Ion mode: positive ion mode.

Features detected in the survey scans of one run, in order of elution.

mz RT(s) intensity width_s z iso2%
223.992 839 3.4e1 5 - -
452.418 839 8.1e0 2 - -
604.587 839 7.1e0 2 - -
614.484 840 1.3e1 4 - -
101.013 841 1.6e1 6 - -
634.609 841 5.1e0 4 - -
142.996 841 2.5e1 8 - -
138.974 841 1.0e1 4 - -
102.092 843 1.0e1 10 - -
158.990 843 7.1e0 5 - -
241.889 844 2.5e1 5 - -
834.622 844 7.4e0 3 - -
154.974 844 2.0e1 11 - -
539.204 844 1.9e1 5 - -
746.568 844 1.3e1 4 - -
114.023 844 8.1e0 7 - -
144.985 845 1.7e1 5 - -
290.606 845 1.0e1 2 - -
161.979 845 5.7e0 4 - -
112.518 845 3.2e1 10 - -
311.260 845 2.9e1 3 - -
448.256 846 1.7e1 6 - -
117.967 846 1.2e1 8 - -
125.975 846 1.1e1 7 - -
658.509 846 1.0e1 3 - -
100.959 846 5.4e0 9 - -
526.423 846 1.4e1 4 - -
790.578 846 9.1e0 5 - -
101.074 847 2.6e1 10 - -
570.464 847 1.8e1 4 - -
466.274 847 1.8e1 6 - -
270.105 847 1.6e1 5 - -
102.129 847 1.3e1 9 - -
443.331 847 1.1e1 5 - -
101.512 847 1.3e1 6 - -
354.947 847 5.7e0 5 - -
128.955 847 5.4e0 5 - -
648.625 847 5.1e0 4 - -
223.992 848 3.5e1 5 - -
145.960 848 2.2e1 5 - -
165.994 848 1.9e1 7 - -
101.016 848 1.2e1 7 - -
111.977 848 1.0e1 2 - -
450.409 848 8.1e0 3 - -
223.996 848 3.4e1 8 - -
256.916 848 1.9e1 4 - -
541.187 848 1.2e1 7 - -
536.203 848 8.1e0 3 - -
578.564 849 8.1e0 8 - -
112.523 849 3.3e1 9 - -
311.267 850 1.9e1 3 - -
138.975 850 1.5e1 7 - -
156.991 850 9.1e0 9 - -
113.016 850 2.9e1 8 - -
102.133 851 1.1e1 8 - -
112.970 851 6.6e0 10 - -
659.505 851 5.1e0 3 - -
113.020 852 3.1e1 8 - -
100.013 852 2.6e1 8 - -
590.576 852 1.0e1 5 - -
540.190 852 7.1e0 3 - -
154.973 853 1.7e1 6 - -
140.961 853 1.1e1 3 - -
313.907 853 8.2e0 4 - -
487.367 853 8.1e0 6 - -
128.950 853 5.2e0 5 - -
539.192 854 2.6e1 3 - -
101.971 854 6.1e0 4 - -
113.517 854 4.1e0 10 - -
579.185 854 4.1e0 4 - -
165.989 854 1.7e1 5 - -
542.187 854 5.1e0 6 - -
110.525 854 4.1e0 3 - -
153.960 854 4.1e0 4 - -
113.966 855 1.5e1 2 - -
448.253 855 1.5e1 6 - -
101.012 855 1.4e1 10 - -
223.993 856 3.3e1 7 - -
102.511 856 8.1e0 4 - -
100.961 856 7.2e0 5 - -
617.427 856 1.4e1 4 - -
114.019 856 1.1e1 6 - -
715.194 856 7.1e0 4 - -
137.968 857 1.2e1 5 - -
245.885 857 2.7e1 10 - -
154.963 857 1.3e1 4 - -
165.986 858 1.6e1 8 - -
185.989 858 7.1e0 3 - -
113.018 858 3.3e1 28 - -
241.892 858 2.9e1 14 - -
115.969 858 2.8e1 6 - -
532.462 858 8.0e0 4 - -
100.966 858 8.0e0 7 - -
536.512 858 7.1e0 4 - -
313.275 859 3.7e1 3 - -
505.258 859 1.8e1 3 - -
117.965 859 1.1e1 5 - -
156.989 860 8.8e0 6 - -
618.594 860 8.1e0 6 - -
293.889 860 8.1e0 4 - -
537.201 860 8.1e0 6 - -
145.958 861 3.3e1 10 - -
142.997 861 2.1e1 11 - -
100.015 861 1.8e1 5 - -
178.999 861 1.1e1 4 - -
494.469 861 1.0e1 4 - -
114.016 861 9.1e0 5 - -
138.996 861 7.6e0 5 - -
751.513 861 5.1e0 4 - -
186.984 862 4.0e1 19 - -
482.417 862 1.0e1 8 - -
101.967 862 1.1e1 7 - -
639.159 863 1.2e1 4 - -
422.378 863 1.1e1 6 - -
399.310 863 1.2e1 6 - -
646.628 863 7.1e0 6 - -
562.551 863 7.1e0 5 - -
637.656 863 6.1e0 4 - -
286.912 864 1.4e1 5 - -
244.889 864 1.1e1 4 - -
187.991 864 7.1e0 3 - -
664.660 864 5.6e0 5 - -
482.499 864 7.2e0 4 - -
178.992 865 8.7e0 4 - -
480.448 865 8.6e0 4 - -
598.526 865 9.1e0 3 - -
102.093 865 6.1e0 5 - -
377.331 866 9.1e0 3 - -
553.551 866 6.1e0 5 - -
100.015 866 2.2e1 10 - -
592.586 866 1.1e1 4 - -
594.601 866 1.0e1 7 - -
158.963 866 8.1e0 4 - -
541.198 867 2.2e1 6 - -
144.983 867 1.5e1 5 - -
538.529 868 9.1e0 3 - -
241.889 868 2.5e1 4 - -
165.990 868 1.9e1 4 - -
250.866 868 4.1e0 3 - -
145.957 869 2.5e1 3 - -
115.969 869 2.3e1 5 - -
369.183 869 6.1e0 6 - -
338.345 870 1.3e1 4 - -
157.001 870 1.3e1 7 - -
606.612 870 1.2e1 8 - -
125.980 870 5.1e0 5 - -
102.134 871 1.2e1 4 - -
570.483 871 1.1e1 8 - -
627.583 871 7.1e0 4 - -
482.478 871 6.1e0 3 - -
284.922 871 2.6e1 6 - -
313.911 871 1.7e1 6 - -
541.206 871 1.6e1 3 - -
449.268 872 1.0e1 6 - -
102.091 872 7.1e0 3 - -
167.993 872 8.1e0 3 - -
110.021 873 2.6e1 39 - -
115.967 873 2.3e1 11 - -
101.510 873 1.6e1 33 - -
541.206 873 1.6e1 3 - -
520.480 873 1.3e1 5 - -
562.518 873 8.1e0 4 - -
154.968 873 1.3e1 4 - -
506.480 873 1.2e1 3 - -
636.633 873 1.1e1 4 - -
147.953 874 5.1e0 5 - -
578.572 874 1.3e1 3 - -
618.626 874 7.1e0 4 - -
495.475 874 4.1e0 5 - -
568.580 875 8.7e0 5 - -
145.961 875 2.9e1 7 - -
505.262 875 1.5e1 11 - -
551.547 875 6.1e0 5 - -
507.274 876 1.3e1 8 - -
241.893 876 2.3e1 7 - -
142.990 876 2.0e1 4 - -
141.989 877 3.8e1 13 - -
466.435 877 1.6e1 3 - -
639.135 877 1.3e1 5 - -
483.272 877 8.1e0 3 - -
146.984 877 8.1e0 5 - -
100.960 877 8.1e0 5 - -
516.468 878 1.3e1 4 - -
541.200 878 1.9e1 11 - -
113.969 878 1.8e1 7 - -
636.309 878 1.2e1 4 - -
596.627 878 8.4e0 4 - -
111.976 878 6.1e0 5 - -
465.271 879 4.4e1 8 - -
536.510 879 1.0e1 5 - -
153.956 879 6.1e0 4 - -
498.494 879 5.1e0 3 - -
508.485 879 1.5e1 3 - -
655.344 879 1.3e1 5 - -
552.553 879 1.3e1 5 - -
388.144 879 1.1e1 4 - -
648.638 879 1.0e1 5 - -
144.984 880 1.7e1 7 - -
102.130 880 1.2e1 9 - -
521.484 880 6.1e0 4 - -
582.597 880 1.3e1 6 - -
302.988 880 9.1e0 3 - -
688.146 880 4.1e0 4 - -
654.350 881 2.3e1 3 - -
594.602 881 1.8e1 4 - -
603.585 881 5.1e0 3 - -
496.485 881 1.3e1 5 - -
576.566 881 7.1e0 3 - -
488.408 881 6.1e0 4 - -
141.960 882 3.3e1 10 - -
102.506 882 6.1e0 3 - -
541.210 882 1.6e1 5 - -
505.479 883 4.1e0 4 - -
534.503 883 1.8e1 5 - -
544.490 883 8.6e0 7 - -
519.477 883 7.1e0 3 - -
664.674 883 7.1e0 5 - -
638.322 884 1.9e1 3 - -
522.508 884 1.4e1 4 - -
183.968 884 1.2e1 6 - -
117.976 884 8.1e0 4 - -
180.003 884 6.1e0 5 - -
550.526 884 1.7e1 7 - -
504.449 884 1.0e1 8 - -
494.479 885 2.1e1 8 - -
102.132 885 1.7e1 5 - -
646.634 885 1.2e1 3 - -
588.574 885 8.1e0 4 - -
611.620 885 8.1e0 6 - -
562.533 885 1.4e1 5 - -
622.622 885 1.2e1 3 - -
541.184 885 1.2e1 5 - -
632.616 886 2.2e1 4 - -
102.128 886 1.5e1 3 - -
526.531 886 1.3e1 6 - -
117.962 886 1.0e1 5 - -
707.482 886 5.1e0 5 - -
241.893 887 2.8e1 9 - -
142.992 887 2.4e1 11 - -
492.464 887 1.5e1 7 - -
101.975 887 6.7e0 9 - -
114.015 887 1.3e1 4 - -
498.510 887 9.1e0 4 - -
178.989 887 6.6e0 7 - -
111.844 887 5.1e0 3 - -
494.464 888 1.9e1 4 - -
520.502 888 1.5e1 5 - -
620.605 888 1.3e1 7 - -
662.670 888 9.1e0 5 - -
125.971 888 7.7e0 5 - -
468.458 889 2.2e1 4 - -
652.667 889 8.1e0 6 - -
610.629 889 1.3e1 4 - -
648.629 889 1.3e1 3 - -
587.525 889 9.1e0 3 - -
161.975 890 6.1e0 4 - -
512.537 891 1.8e1 4 - -
562.531 891 1.7e1 3 - -
338.345 891 1.1e1 5 - -
597.617 891 6.1e0 4 - -
482.475 891 2.9e1 4 - -
282.279 891 2.8e1 4 - -
494.473 891 2.5e1 5 - -
637.296 891 1.8e1 5 - -
117.961 891 1.1e1 6 - -
478.431 891 1.1e1 4 - -
634.646 892 1.9e1 3 - -
584.483 892 5.8e0 3 - -
145.959 892 3.5e1 13 - -
115.968 892 3.2e1 6 - -
571.508 892 7.1e0 3 - -
558.515 893 1.0e1 5 - -
624.655 893 1.4e1 4 - -
113.520 893 1.0e1 8 - -
591.547 893 8.1e0 5 - -
149.024 893 8.1e0 8 - -
509.492 893 7.1e0 5 - -
314.905 893 6.1e0 6 - -
606.602 894 2.2e1 6 - -
482.487 894 2.0e1 4 - -
496.504 894 2.0e1 3 - -
101.011 894 2.0e1 7 - -
602.569 894 1.8e1 3 - -
165.991 894 1.8e1 9 - -
630.612 894 1.4e1 3 - -
584.608 894 1.1e1 5 - -
637.639 894 1.1e1 3 - -
144.985 894 4.3e1 8 - -
215.902 894 8.1e0 5 - -
625.627 894 4.1e0 6 - -
286.905 895 1.5e1 4 - -
453.788 896 2.3e1 7 - -
536.525 896 2.2e1 11 - -
547.506 896 1.1e1 5 - -
552.551 897 2.3e1 8 - -
632.615 897 1.9e1 3 - -
704.718 897 4.1e0 4 - -
165.996 897 3.0e1 9 - -
594.592 897 2.5e1 11 - -
113.966 897 1.6e1 3 - -
183.969 897 1.6e1 6 - -
561.532 897 1.4e1 5 - -
607.593 897 1.1e1 5 - -
456.467 897 9.1e0 3 - -
526.534 898 1.8e1 2 - -
256.917 898 1.5e1 5 - -
530.475 898 1.4e1 6 - -
666.670 898 1.1e1 6 - -
519.472 898 8.1e0 6 - -
142.995 898 2.9e1 4 - -
580.583 898 2.0e1 7 - -
572.526 898 1.6e1 7 - -
621.611 898 1.0e1 7 - -
161.969 898 5.1e0 4 - -
114.018 899 2.1e1 8 - -
622.641 899 2.1e1 3 - -
548.515 899 2.0e1 7 - -
564.556 899 1.9e1 6 - -
110.956 900 1.0e1 5 - -
454.433 900 1.0e1 5 - -
592.585 900 2.1e1 6 - -
167.990 900 1.7e1 4 - -
101.969 900 1.5e1 11 - -
607.612 900 1.4e1 5 - -
102.511 900 1.0e1 9 - -
483.472 900 8.1e0 4 - -
526.436 900 8.1e0 4 - -
256.921 901 2.8e1 6 - -
101.074 901 4.2e1 16 - -
510.499 901 2.7e1 5 - -
550.534 901 2.6e1 3 - -
590.569 901 1.8e1 7 - -
638.631 901 1.6e1 9 - -
113.522 901 1.1e1 3 - -
125.975 902 1.3e1 12 - -
644.609 902 1.2e1 5 - -
552.554 902 2.5e1 5 - -
566.573 902 2.4e1 5 - -
110.523 902 1.0e1 4 - -
113.969 903 2.4e1 5 - -
636.647 903 2.1e1 8 - -
670.635 903 1.1e1 5 - -
102.093 903 1.1e1 6 - -
492.458 903 1.0e1 3 - -
661.645 903 9.1e0 3 - -
666.696 903 6.1e0 5 - -
142.990 903 3.9e1 6 - -
147.948 903 1.0e1 6 - -
241.892 904 3.4e1 7 - -
117.964 904 2.5e1 10 - -
616.590 904 1.9e1 7 - -
561.517 904 1.3e1 5 - -
619.626 904 1.2e1 4 - -
628.567 904 1.1e1 5 - -
180.002 904 8.1e0 4 - -
516.463 904 8.1e0 4 - -
606.596 904 2.9e1 8 1 -
114.016 904 2.7e1 10 - -
285.919 904 1.1e1 4 - -
650.660 905 2.1e1 7 - -
137.968 905 2.0e1 4 - -
167.990 905 1.6e1 4 - -
295.898 905 1.5e1 5 - -
146.986 905 2.8e1 7 - -
482.470 905 2.1e1 6 - -
185.993 905 1.6e1 7 - -
637.312 905 1.2e1 4 - -
645.629 905 1.1e1 5 - -
495.476 905 1.1e1 9 - -
111.125 905 5.1e0 5 - -
620.615 906 2.8e1 7 - -
610.616 906 1.7e1 4 - -
530.461 906 1.2e1 8 - -
102.007 906 5.1e0 3 - -
339.340 906 4.1e0 4 - -
566.562 906 2.8e1 4 - -
580.585 906 2.5e1 4 - -
103.965 906 1.7e1 7 - -
240.892 906 1.7e1 6 - -
246.887 906 1.3e1 8 - -
540.541 907 2.5e1 3 - -
313.282 907 2.3e1 4 - -
532.494 907 2.0e1 10 - -
648.632 907 1.9e1 5 - -
582.584 907 1.6e1 4 - -
224.987 907 1.4e1 4 - -
109.519 907 1.1e1 8 - -
215.897 907 8.1e0 3 - -
682.628 907 7.1e0 6 - -
524.520 907 2.7e1 4 - -
666.686 907 1.6e1 5 - -
603.567 907 1.5e1 3 - -
651.672 907 1.4e1 3 - -
663.643 907 1.3e1 3 - -
660.639 907 1.2e1 4 - -
138.980 908 3.1e1 4 - -
256.916 908 2.4e1 5 - -
470.479 908 1.3e1 6 - -
674.657 908 1.3e1 5 - -
611.638 908 1.7e1 5 - -
